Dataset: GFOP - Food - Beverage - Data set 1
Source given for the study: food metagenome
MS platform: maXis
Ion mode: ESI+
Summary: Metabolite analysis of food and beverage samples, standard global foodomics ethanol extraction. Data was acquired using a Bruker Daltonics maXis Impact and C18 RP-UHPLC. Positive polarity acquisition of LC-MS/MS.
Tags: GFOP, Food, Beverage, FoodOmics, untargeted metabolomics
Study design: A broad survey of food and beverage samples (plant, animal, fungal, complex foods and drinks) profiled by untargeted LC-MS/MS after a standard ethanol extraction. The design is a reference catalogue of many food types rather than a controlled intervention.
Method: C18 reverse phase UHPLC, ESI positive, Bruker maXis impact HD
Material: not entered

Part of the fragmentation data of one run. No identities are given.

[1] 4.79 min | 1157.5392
masses = [129.055, 233.064, 253.193, 415.315, 416.323, 622.036, 925.486, 926.473, 927.490, 956.492, 1095.531, 1113.543, 1114.564, 1117.536, 1118.552, 1119.562, 1120.554, 1139.525, 1140.529, 1141.537, 1142.564, 1157.540]
heights = [3, 3, 4, 2, 5, 2, 4, 3, 2, 2, 3, 4, 3, 2, 5, 3, 2, 38, 22, 10, 2, 100]

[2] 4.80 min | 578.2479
masses = [70.064, 110.095, 123.040, 209.082, 222.112, 233.089, 239.134, 253.192, 258.073, 271.206, 272.206, 275.100, 309.134, 311.139, 344.163, 346.176, 358.214, 384.189, 401.218, 402.213, 415.322, 565.277]
heights = [4, 6, 5, 2, 16, 16, 3, 6, 2, 16, 2, 4, 3, 2, 3, 7, 3, 5, 100, 3, 3, 3]

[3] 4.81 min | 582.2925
masses = [70.065, 110.096, 123.041, 127.121, 153.101, 209.077, 222.111, 230.077, 233.091, 258.074, 265.101, 267.120, 275.099, 323.147, 346.173, 384.188, 401.218, 402.221, 537.269, 558.016, 565.266, 582.291]
heights = [6, 10, 4, 3, 4, 4, 20, 3, 14, 3, 3, 4, 6, 2, 9, 6, 100, 27, 3, 7, 4, 17]

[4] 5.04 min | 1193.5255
masses = [257.103, 293.127, 405.100, 407.111, 449.089, 450.096, 451.105, 452.114, 527.193, 622.023, 765.399, 766.415, 767.417, 783.405, 1047.454, 1149.545, 1150.532, 1151.550, 1193.524]
heights = [4, 4, 8, 5, 18, 4, 23, 5, 4, 3, 11, 4, 7, 3, 7, 7, 6, 4, 100]

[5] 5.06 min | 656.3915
masses = [137.056, 179.067, 209.074, 222.110, 251.137, 255.120, 296.174, 309.178, 311.142, 327.138, 337.160, 339.136, 415.191, 486.227, 488.240, 489.245, 490.239, 515.262, 516.269, 517.278, 518.281, 519.282]
heights = [6, 6, 11, 21, 5, 4, 4, 5, 5, 4, 4, 7, 4, 6, 55, 20, 7, 7, 5, 100, 27, 6]

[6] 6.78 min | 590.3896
masses = [94.064, 120.080, 123.040, 126.089, 137.055, 138.089, 139.092, 156.099, 197.076, 209.078, 251.127, 271.114, 272.257, 311.144, 329.154, 374.302, 380.314, 381.320, 392.315, 410.324, 411.327, 572.379]
heights = [5, 8, 11, 29, 8, 100, 10, 17, 6, 6, 5, 7, 5, 6, 5, 5, 5, 9, 9, 46, 12, 5]

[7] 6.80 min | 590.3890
masses = [123.039, 126.089, 137.056, 138.089, 139.068, 139.093, 156.099, 209.080, 251.087, 251.122, 255.122, 293.136, 295.148, 311.140, 313.279, 323.143, 327.140, 374.306, 380.310, 381.320, 410.323, 411.326]
heights = [19, 44, 10, 100, 7, 8, 17, 7, 9, 8, 8, 10, 6, 6, 6, 8, 8, 8, 15, 7, 38, 8]

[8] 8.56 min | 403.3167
masses = [107.083, 111.078, 123.040, 137.092, 165.050, 171.136, 181.042, 181.079, 195.098, 197.074, 198.080, 207.134, 353.959, 401.304, 403.317]
heights = [5, 7, 13, 5, 6, 25, 5, 6, 6, 15, 5, 4, 5, 7, 100]

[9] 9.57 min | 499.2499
masses = [123.040, 123.080, 137.056, 179.066, 181.081, 193.084, 195.097, 197.076, 209.076, 210.082, 211.091, 221.112, 223.090, 235.132, 237.109, 251.122, 253.102, 255.118, 265.105, 279.116, 295.148, 497.232]
heights = [100, 24, 41, 21, 26, 17, 28, 30, 37, 14, 15, 17, 15, 25, 45, 25, 27, 16, 18, 15, 16, 16]

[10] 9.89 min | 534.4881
masses = [95.084, 97.063, 121.100, 123.039, 123.079, 133.100, 135.114, 137.055, 137.131, 181.081, 197.079, 233.227, 237.105, 250.254, 262.251, 263.255, 279.120, 280.262, 281.263, 282.277, 516.476, 531.435]
heights = [5, 3, 4, 9, 3, 4, 4, 6, 4, 4, 3, 4, 3, 9, 100, 20, 4, 17, 3, 8, 3, 5]

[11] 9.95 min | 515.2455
masses = [123.040, 137.055, 177.053, 179.065, 181.081, 193.082, 195.098, 197.077, 209.078, 223.093, 237.107, 238.111, 251.125, 253.099, 253.139, 255.116, 262.252, 267.118, 271.117, 293.134, 295.146, 311.144]
heights = [100, 53, 23, 24, 41, 18, 32, 38, 27, 17, 40, 13, 23, 16, 15, 12, 27, 23, 20, 12, 14, 18]

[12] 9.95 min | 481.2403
masses = [123.040, 137.054, 177.088, 179.067, 179.102, 181.084, 191.064, 193.082, 195.096, 221.113, 223.092, 224.117, 225.122, 237.108, 239.087, 251.121, 254.153, 267.118, 277.142, 293.133, 295.152, 479.281]
heights = [43, 19, 12, 13, 13, 15, 21, 14, 23, 12, 16, 35, 23, 30, 11, 17, 14, 18, 12, 15, 12, 100]

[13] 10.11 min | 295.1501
masses = [109.098, 121.103, 123.041, 123.077, 123.116, 133.095, 137.055, 137.094, 151.110, 179.067, 180.071, 195.097, 207.098, 221.112, 235.092, 235.126, 236.097, 237.107, 238.110, 293.131, 293.172, 295.149]
heights = [11, 9, 20, 10, 15, 9, 12, 16, 10, 100, 9, 23, 13, 12, 29, 10, 9, 99, 18, 16, 12, 33]

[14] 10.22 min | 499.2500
masses = [121.062, 123.039, 123.080, 137.054, 179.068, 179.104, 181.081, 193.081, 195.098, 197.077, 209.078, 223.093, 235.128, 237.109, 253.103, 255.122, 267.120, 293.135, 295.148, 309.165, 369.188, 497.235]
heights = [21, 100, 19, 32, 29, 26, 41, 28, 54, 27, 36, 35, 34, 72, 30, 20, 31, 20, 38, 25, 21, 21]

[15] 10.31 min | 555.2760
masses = [113.057, 123.039, 137.055, 179.099, 181.083, 193.083, 195.096, 197.076, 209.076, 223.094, 235.128, 237.107, 251.124, 253.099, 255.118, 293.133, 295.111, 295.149, 309.167, 311.147, 553.299, 555.281]
heights = [27, 100, 54, 30, 53, 35, 41, 53, 49, 33, 35, 48, 36, 25, 26, 34, 52, 58, 35, 43, 26, 24]

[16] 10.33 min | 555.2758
masses = [123.040, 137.055, 165.050, 179.064, 181.082, 193.082, 195.097, 197.077, 209.080, 223.092, 235.129, 237.108, 251.124, 253.101, 267.116, 277.140, 295.115, 295.150, 297.129, 309.167, 311.145, 323.142]
heights = [100, 88, 31, 40, 85, 38, 40, 50, 56, 37, 36, 78, 50, 39, 30, 31, 45, 41, 35, 31, 63, 28]

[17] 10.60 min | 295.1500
masses = [93.069, 95.084, 105.067, 107.083, 109.099, 121.100, 123.039, 123.079, 137.055, 137.094, 151.110, 179.065, 181.082, 195.098, 235.092, 235.129, 236.097, 237.108, 238.112, 293.134, 293.171, 295.148]
heights = [7, 9, 9, 16, 22, 14, 14, 23, 7, 15, 11, 62, 8, 28, 27, 10, 9, 100, 9, 22, 8, 26]

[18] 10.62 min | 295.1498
masses = [95.084, 109.101, 111.042, 119.083, 121.099, 123.039, 123.078, 123.116, 137.096, 147.077, 151.107, 163.071, 179.066, 180.066, 195.097, 207.099, 221.113, 235.092, 235.127, 237.108, 293.139, 293.170]
heights = [11, 12, 15, 7, 9, 14, 9, 8, 17, 7, 7, 7, 67, 8, 21, 10, 8, 14, 10, 100, 19, 9]

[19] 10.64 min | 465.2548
masses = [121.062, 121.101, 123.040, 181.084, 193.083, 209.076, 210.101, 211.108, 212.116, 223.093, 235.129, 237.107, 251.123, 254.149, 265.103, 277.138, 279.118, 295.148, 407.194, 408.197, 463.222, 463.302]
heights = [18, 24, 42, 19, 23, 18, 100, 47, 26, 27, 21, 38, 23, 31, 19, 26, 22, 24, 29, 38, 18, 35]

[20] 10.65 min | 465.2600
masses = [109.099, 123.040, 123.079, 134.071, 179.065, 193.082, 197.076, 209.078, 210.101, 211.105, 212.115, 223.094, 235.092, 237.109, 251.125, 254.151, 303.149, 407.188, 408.193, 463.227, 463.264, 465.262]
heights = [13, 20, 9, 11, 8, 11, 8, 11, 40, 20, 11, 8, 8, 18, 9, 23, 12, 15, 22, 10, 10, 100]

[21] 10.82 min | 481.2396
masses = [95.084, 97.063, 123.040, 123.079, 137.054, 179.065, 179.101, 181.082, 193.083, 195.098, 197.076, 209.078, 223.094, 224.117, 225.123, 235.129, 237.107, 251.122, 293.135, 422.213, 479.278, 481.240]
heights = [16, 14, 48, 15, 19, 17, 13, 24, 33, 15, 18, 13, 17, 44, 23, 14, 28, 20, 13, 13, 100, 17]

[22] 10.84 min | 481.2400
masses = [97.063, 119.058, 123.040, 123.078, 137.055, 137.094, 179.066, 181.084, 193.082, 195.096, 209.075, 224.116, 225.124, 235.130, 237.108, 251.124, 254.148, 295.152, 303.150, 421.206, 422.211, 479.278]
heights = [9, 10, 29, 15, 9, 8, 13, 21, 12, 16, 15, 33, 27, 9, 27, 10, 13, 10, 9, 11, 10, 100]

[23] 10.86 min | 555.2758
masses = [123.039, 123.078, 137.056, 179.067, 181.082, 193.083, 195.097, 197.077, 209.078, 237.108, 251.123, 252.267, 253.104, 264.267, 265.274, 267.118, 282.275, 295.114, 295.151, 311.145, 351.175, 553.265]
heights = [57, 20, 18, 14, 25, 19, 21, 25, 20, 33, 14, 26, 18, 100, 19, 13, 13, 33, 26, 23, 13, 15]

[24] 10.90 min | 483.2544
masses = [95.084, 123.039, 123.079, 137.056, 139.074, 177.086, 179.066, 181.083, 195.097, 197.075, 207.103, 209.078, 223.095, 226.129, 237.108, 251.122, 267.121, 295.148, 351.175, 480.282, 481.240, 481.278]
heights = [18, 70, 22, 21, 18, 27, 33, 54, 18, 19, 18, 38, 19, 18, 38, 26, 19, 24, 18, 100, 17, 23]

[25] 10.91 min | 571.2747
masses = [97.063, 121.061, 123.041, 123.078, 137.056, 179.068, 179.102, 181.082, 195.097, 197.077, 209.077, 237.106, 251.123, 267.120, 283.115, 295.151, 297.128, 311.146, 323.143, 325.161, 329.151, 569.483]
heights = [39, 42, 100, 55, 72, 45, 38, 96, 44, 65, 94, 76, 69, 41, 38, 54, 35, 63, 39, 46, 60, 53]

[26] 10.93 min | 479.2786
masses = [91.053, 106.064, 119.058, 123.040, 123.080, 134.069, 137.057, 179.064, 181.085, 224.117, 225.123, 226.130, 235.129, 237.108, 254.153, 255.155, 303.147, 374.222, 421.204, 422.208, 423.211, 479.281]
heights = [9, 5, 7, 7, 6, 4, 5, 5, 7, 33, 29, 10, 4, 5, 13, 4, 6, 7, 10, 17, 5, 100]

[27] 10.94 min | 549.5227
masses = [97.063, 109.100, 111.078, 123.039, 123.116, 137.055, 137.095, 137.130, 151.146, 181.083, 193.082, 195.095, 197.081, 209.077, 237.107, 251.126, 279.115, 531.511, 532.517, 547.347, 547.391, 547.506]
heights = [52, 72, 43, 88, 57, 46, 55, 61, 53, 47, 51, 41, 55, 60, 59, 50, 46, 64, 49, 44, 42, 100]

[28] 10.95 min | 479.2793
masses = [91.053, 106.061, 109.100, 123.040, 123.078, 180.079, 181.085, 195.099, 197.078, 209.105, 224.115, 225.123, 226.129, 237.109, 254.151, 302.138, 303.147, 374.221, 421.202, 422.209, 423.210, 479.280]
heights = [11, 6, 4, 7, 4, 4, 9, 5, 3, 6, 29, 25, 9, 6, 10, 4, 5, 10, 8, 13, 4, 100]

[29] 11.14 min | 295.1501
masses = [107.083, 109.100, 111.042, 111.080, 123.038, 123.079, 124.084, 137.094, 139.073, 163.110, 173.131, 175.114, 179.066, 179.104, 195.096, 235.092, 235.127, 236.092, 237.109, 238.113, 293.136, 293.169]
heights = [14, 27, 12, 13, 20, 22, 11, 20, 12, 11, 14, 13, 100, 13, 29, 40, 12, 13, 99, 14, 17, 17]

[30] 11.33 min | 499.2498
masses = [97.063, 123.040, 123.079, 137.056, 137.095, 139.073, 169.086, 179.065, 181.082, 193.080, 195.095, 197.076, 209.076, 223.092, 235.129, 237.108, 251.124, 253.103, 255.119, 267.118, 293.134, 499.250]
heights = [34, 92, 56, 47, 22, 22, 27, 37, 49, 39, 31, 24, 51, 29, 37, 100, 27, 27, 26, 31, 22, 22]

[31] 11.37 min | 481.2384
masses = [91.053, 97.062, 121.099, 123.040, 123.079, 123.115, 137.094, 179.067, 181.083, 193.083, 195.098, 209.077, 223.092, 224.114, 225.124, 235.126, 237.107, 251.124, 253.104, 279.118, 295.149, 479.275]
heights = [19, 33, 19, 67, 30, 26, 19, 26, 30, 22, 27, 26, 27, 23, 23, 17, 59, 21, 20, 23, 18, 100]

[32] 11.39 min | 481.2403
masses = [97.062, 113.057, 123.039, 123.079, 124.083, 137.056, 163.072, 179.065, 181.085, 193.084, 195.096, 209.077, 221.111, 224.115, 225.121, 235.093, 235.129, 237.109, 249.107, 251.123, 255.118, 479.279]
heights = [22, 17, 62, 31, 22, 22, 25, 25, 40, 42, 24, 22, 19, 29, 23, 19, 25, 59, 27, 19, 19, 100]

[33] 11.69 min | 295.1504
masses = [91.054, 97.063, 107.086, 109.098, 123.039, 123.079, 123.116, 133.101, 137.093, 159.116, 165.088, 177.088, 179.066, 195.098, 207.097, 235.091, 235.125, 237.108, 238.111, 293.135, 293.167, 295.148]
heights = [6, 7, 6, 11, 12, 22, 5, 6, 19, 7, 6, 5, 100, 15, 10, 31, 9, 70, 8, 15, 5, 27]

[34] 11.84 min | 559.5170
masses = [97.062, 123.039, 123.079, 137.056, 169.082, 177.086, 179.101, 181.081, 193.079, 195.096, 197.076, 209.076, 211.092, 217.104, 235.129, 237.107, 251.121, 311.146, 329.154, 557.290, 557.415, 559.517]
heights = [4, 11, 8, 11, 3, 5, 4, 6, 4, 4, 10, 7, 6, 4, 5, 6, 5, 4, 4, 3, 5, 100]

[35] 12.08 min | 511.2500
masses = [121.060, 123.040, 123.079, 137.056, 179.066, 181.082, 193.082, 195.098, 197.077, 209.077, 221.112, 223.092, 237.108, 251.089, 251.123, 253.103, 265.105, 267.120, 295.149, 323.147, 509.256, 511.253]
heights = [19, 100, 23, 42, 40, 42, 28, 20, 28, 57, 25, 29, 63, 26, 21, 25, 27, 51, 24, 20, 35, 25]

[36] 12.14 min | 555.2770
masses = [123.039, 137.055, 177.087, 179.067, 181.083, 193.084, 195.097, 197.077, 209.076, 223.093, 235.127, 237.107, 251.125, 267.119, 293.135, 295.115, 295.149, 307.156, 311.146, 323.144, 553.265, 555.273]
heights = [100, 41, 36, 26, 39, 30, 37, 34, 36, 30, 35, 97, 56, 32, 28, 42, 43, 31, 44, 30, 24, 28]

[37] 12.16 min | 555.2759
masses = [123.040, 137.055, 177.087, 179.066, 181.082, 193.080, 195.098, 197.077, 209.076, 221.114, 223.094, 235.127, 237.109, 249.111, 251.124, 279.116, 295.151, 307.149, 309.166, 311.145, 323.146, 553.295]
heights = [100, 43, 24, 29, 44, 34, 22, 32, 37, 29, 39, 22, 47, 18, 45, 20, 40, 21, 18, 26, 20, 18]

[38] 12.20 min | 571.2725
masses = [123.040, 137.056, 165.049, 179.067, 181.081, 183.060, 193.082, 195.097, 197.077, 209.076, 211.091, 237.108, 251.125, 253.103, 255.116, 267.118, 295.149, 309.164, 311.144, 323.145, 325.161, 329.156]
heights = [100, 49, 24, 29, 52, 26, 47, 42, 72, 61, 21, 73, 35, 30, 22, 23, 38, 25, 50, 43, 29, 46]

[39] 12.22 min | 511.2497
masses = [123.040, 137.057, 179.064, 179.102, 181.082, 193.082, 195.098, 197.078, 209.077, 223.092, 235.129, 237.108, 251.091, 251.124, 253.102, 265.104, 267.118, 279.120, 283.115, 311.140, 509.241, 511.249]
heights = [100, 23, 25, 22, 43, 33, 28, 35, 48, 27, 23, 58, 20, 36, 21, 20, 46, 23, 23, 21, 28, 25]

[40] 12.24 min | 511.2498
masses = [121.060, 123.040, 137.055, 177.088, 179.066, 181.082, 193.081, 195.097, 197.078, 209.077, 211.091, 223.091, 235.129, 237.110, 251.124, 253.104, 265.104, 267.118, 283.114, 293.135, 509.255, 511.252]
heights = [32, 100, 44, 27, 35, 62, 32, 44, 40, 83, 28, 29, 28, 60, 55, 23, 24, 66, 24, 23, 35, 33]

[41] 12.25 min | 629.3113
masses = [123.040, 137.056, 181.082, 183.061, 193.081, 195.097, 197.077, 209.077, 235.129, 237.107, 251.128, 253.103, 255.116, 267.119, 295.150, 309.130, 311.146, 323.146, 325.162, 327.141, 329.156, 341.156]
heights = [100, 66, 39, 39, 48, 45, 80, 67, 31, 56, 32, 38, 35, 35, 45, 39, 40, 66, 48, 41, 83, 55]

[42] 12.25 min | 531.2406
masses = [123.040, 137.055, 179.065, 181.080, 193.081, 195.095, 197.076, 209.077, 211.091, 223.092, 237.105, 251.127, 253.103, 255.118, 267.120, 271.115, 281.134, 283.112, 295.149, 529.262, 529.421, 529.455]
heights = [100, 53, 27, 27, 34, 31, 68, 54, 22, 31, 39, 31, 41, 25, 43, 25, 19, 23, 27, 22, 26, 22]

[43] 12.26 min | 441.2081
masses = [121.061, 123.039, 165.052, 179.065, 181.082, 193.081, 195.095, 197.077, 209.076, 221.112, 223.093, 235.130, 237.107, 251.125, 253.104, 255.118, 267.119, 283.114, 295.151, 311.146, 439.231, 441.211]
heights = [17, 100, 17, 31, 19, 30, 19, 38, 45, 15, 36, 34, 66, 20, 18, 16, 17, 22, 19, 30, 22, 17]

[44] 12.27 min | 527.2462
masses = [123.040, 137.057, 179.067, 181.082, 193.082, 195.098, 197.077, 209.077, 211.091, 223.092, 235.130, 237.108, 251.089, 251.122, 253.104, 265.099, 267.119, 279.120, 281.134, 283.114, 295.148, 527.244]
heights = [100, 40, 21, 56, 29, 33, 43, 59, 23, 47, 27, 50, 23, 24, 22, 21, 55, 25, 21, 35, 24, 23]

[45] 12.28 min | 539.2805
masses = [123.040, 137.055, 177.086, 179.066, 181.081, 193.082, 195.097, 197.076, 209.077, 223.091, 235.129, 237.107, 251.125, 267.120, 279.119, 282.278, 283.114, 295.114, 295.147, 309.165, 351.177, 537.254]
heights = [100, 33, 26, 36, 44, 52, 37, 28, 52, 39, 31, 55, 41, 28, 24, 99, 27, 32, 44, 24, 30, 37]

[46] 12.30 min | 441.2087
masses = [121.061, 123.040, 137.055, 165.051, 177.085, 179.065, 181.081, 193.082, 195.097, 197.079, 209.077, 221.113, 223.094, 235.127, 237.107, 251.085, 251.124, 253.102, 267.117, 295.151, 439.227, 441.210]
heights = [29, 100, 42, 24, 21, 48, 46, 62, 31, 29, 59, 28, 23, 42, 81, 27, 38, 27, 22, 26, 32, 22]

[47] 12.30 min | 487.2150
masses = [123.040, 137.055, 179.066, 181.082, 193.081, 195.098, 197.077, 207.097, 209.078, 211.091, 221.116, 223.094, 237.107, 251.084, 255.120, 265.103, 267.117, 271.114, 281.134, 283.113, 297.127, 357.151]
heights = [91, 41, 19, 32, 21, 23, 52, 17, 100, 24, 16, 44, 19, 18, 16, 17, 23, 18, 24, 17, 17, 21]

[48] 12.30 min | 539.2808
masses = [123.040, 137.057, 177.087, 179.067, 181.083, 193.080, 195.097, 209.077, 221.113, 223.093, 235.130, 237.108, 251.123, 253.102, 267.120, 279.119, 282.277, 293.133, 295.115, 295.151, 537.304, 539.281]
heights = [64, 37, 44, 40, 56, 48, 49, 76, 42, 39, 38, 82, 42, 43, 37, 28, 100, 32, 41, 70, 30, 39]

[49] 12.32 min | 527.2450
masses = [123.040, 137.055, 163.070, 165.050, 179.066, 181.083, 193.081, 195.099, 197.077, 207.096, 209.077, 221.113, 223.093, 237.109, 251.126, 265.104, 267.118, 271.111, 283.115, 295.148, 325.158, 525.264]
heights = [100, 37, 29, 23, 31, 31, 49, 28, 44, 27, 83, 25, 36, 43, 30, 20, 71, 23, 54, 29, 26, 28]

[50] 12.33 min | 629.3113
masses = [123.040, 137.056, 179.067, 181.082, 193.081, 195.099, 197.077, 209.076, 211.091, 237.108, 251.125, 253.102, 255.121, 267.118, 271.115, 295.149, 311.144, 323.144, 325.161, 329.156, 341.157, 629.312]
heights = [96, 67, 38, 47, 31, 29, 71, 100, 31, 49, 40, 31, 39, 31, 26, 31, 55, 74, 31, 77, 56, 30]

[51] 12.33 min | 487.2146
masses = [121.060, 123.039, 137.056, 181.081, 193.083, 195.096, 197.077, 207.097, 209.077, 211.094, 223.094, 237.110, 265.105, 267.116, 271.110, 281.137, 283.114, 297.129, 341.154, 485.241, 485.329, 485.393]
heights = [15, 58, 37, 43, 31, 15, 51, 20, 100, 19, 39, 18, 18, 14, 14, 21, 34, 16, 15, 14, 14, 14]

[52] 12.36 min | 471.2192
masses = [123.039, 137.055, 163.070, 179.064, 181.083, 193.081, 195.098, 197.077, 207.096, 209.076, 221.112, 223.093, 237.110, 251.087, 251.124, 255.118, 265.106, 267.123, 271.116, 283.116, 311.145, 469.235]
heights = [100, 50, 20, 24, 35, 42, 25, 65, 19, 98, 23, 29, 30, 19, 26, 19, 22, 35, 25, 21, 31, 29]

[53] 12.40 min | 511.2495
masses = [121.062, 123.039, 137.055, 179.066, 181.080, 193.082, 195.097, 197.076, 209.077, 223.091, 235.128, 237.107, 251.124, 253.102, 255.118, 267.118, 295.113, 309.129, 311.145, 323.143, 509.254, 511.244]
heights = [31, 100, 37, 56, 69, 73, 50, 66, 72, 32, 30, 57, 55, 34, 27, 63, 29, 24, 26, 29, 40, 25]

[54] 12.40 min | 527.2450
masses = [123.040, 137.054, 179.066, 181.081, 193.082, 195.097, 197.077, 207.095, 209.075, 223.091, 237.108, 239.087, 251.125, 253.104, 267.118, 279.119, 281.136, 283.115, 285.129, 295.149, 525.292, 527.246]
heights = [100, 59, 28, 52, 52, 32, 64, 25, 92, 44, 44, 26, 39, 31, 63, 28, 31, 38, 25, 27, 27, 34]

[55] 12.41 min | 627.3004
masses = [123.040, 137.055, 179.067, 181.082, 193.083, 195.096, 197.077, 207.097, 209.076, 237.107, 251.122, 253.103, 295.147, 307.152, 309.128, 311.144, 323.144, 325.163, 329.156, 339.136, 341.157, 625.314]
heights = [100, 57, 29, 46, 49, 45, 67, 27, 70, 61, 27, 40, 40, 27, 33, 62, 66, 46, 61, 27, 39, 32]

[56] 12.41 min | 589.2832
masses = [123.040, 137.055, 181.082, 193.082, 195.097, 197.078, 209.078, 211.091, 223.093, 235.130, 237.110, 255.116, 267.118, 271.115, 283.113, 295.149, 311.145, 327.140, 329.155, 587.297, 587.461, 587.546]
heights = [100, 55, 44, 26, 32, 77, 44, 20, 27, 27, 43, 21, 25, 24, 32, 30, 34, 22, 63, 24, 29, 39]

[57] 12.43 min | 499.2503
masses = [121.061, 123.040, 137.055, 165.051, 177.086, 179.067, 181.082, 193.080, 195.097, 197.076, 209.076, 223.092, 235.128, 237.108, 251.086, 251.124, 253.104, 265.101, 267.118, 295.152, 497.241, 499.252]
heights = [21, 100, 46, 23, 30, 37, 67, 31, 36, 39, 53, 46, 40, 81, 20, 44, 32, 22, 28, 38, 24, 22]

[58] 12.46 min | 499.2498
masses = [123.040, 137.055, 163.071, 164.079, 165.052, 179.065, 181.082, 193.082, 195.098, 197.076, 207.097, 209.077, 223.092, 235.130, 237.108, 251.124, 253.103, 267.118, 283.114, 293.134, 295.150, 309.166]
heights = [100, 44, 30, 28, 27, 51, 50, 37, 48, 42, 37, 71, 40, 41, 99, 30, 39, 38, 26, 27, 39, 36]

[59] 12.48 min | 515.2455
masses = [123.040, 137.055, 165.050, 179.065, 181.081, 183.061, 193.082, 195.098, 197.077, 209.076, 223.092, 235.127, 237.108, 251.087, 253.104, 255.119, 267.118, 269.134, 283.113, 295.148, 311.147, 325.159]
heights = [100, 56, 19, 26, 42, 17, 25, 30, 54, 66, 15, 15, 59, 17, 19, 23, 21, 15, 22, 19, 15, 16]

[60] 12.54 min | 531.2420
masses = [121.060, 123.040, 137.055, 163.069, 179.067, 181.083, 193.083, 194.087, 197.077, 207.098, 209.077, 223.090, 237.107, 251.086, 251.123, 255.115, 267.116, 307.150, 341.158, 529.266, 529.424, 529.460]
heights = [16, 100, 49, 15, 21, 29, 23, 17, 76, 17, 38, 20, 41, 25, 37, 32, 28, 17, 16, 15, 25, 28]

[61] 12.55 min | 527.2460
masses = [123.040, 137.054, 165.052, 179.067, 181.082, 193.081, 195.098, 197.076, 207.099, 209.077, 211.089, 221.114, 223.091, 237.107, 251.124, 253.102, 267.118, 279.118, 283.111, 295.152, 525.268, 527.247]
heights = [100, 34, 25, 38, 49, 33, 37, 30, 23, 81, 24, 24, 31, 36, 22, 28, 51, 24, 28, 45, 24, 24]

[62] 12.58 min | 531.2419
masses = [123.040, 137.055, 179.066, 181.081, 193.079, 195.096, 197.077, 209.076, 211.092, 221.115, 237.108, 251.125, 253.104, 255.117, 267.118, 271.114, 283.113, 295.153, 311.143, 529.365, 529.422, 529.454]
heights = [100, 67, 32, 26, 34, 32, 82, 66, 42, 26, 60, 29, 26, 31, 32, 32, 23, 28, 23, 21, 27, 28]

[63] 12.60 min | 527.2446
masses = [121.061, 123.040, 137.055, 179.066, 179.101, 181.080, 193.083, 195.097, 197.076, 209.077, 211.092, 223.091, 237.107, 253.105, 253.140, 265.106, 267.117, 279.120, 283.115, 295.150, 309.131, 323.143]
heights = [21, 100, 41, 34, 31, 57, 28, 33, 50, 67, 22, 42, 57, 19, 22, 34, 30, 19, 30, 29, 25, 19]
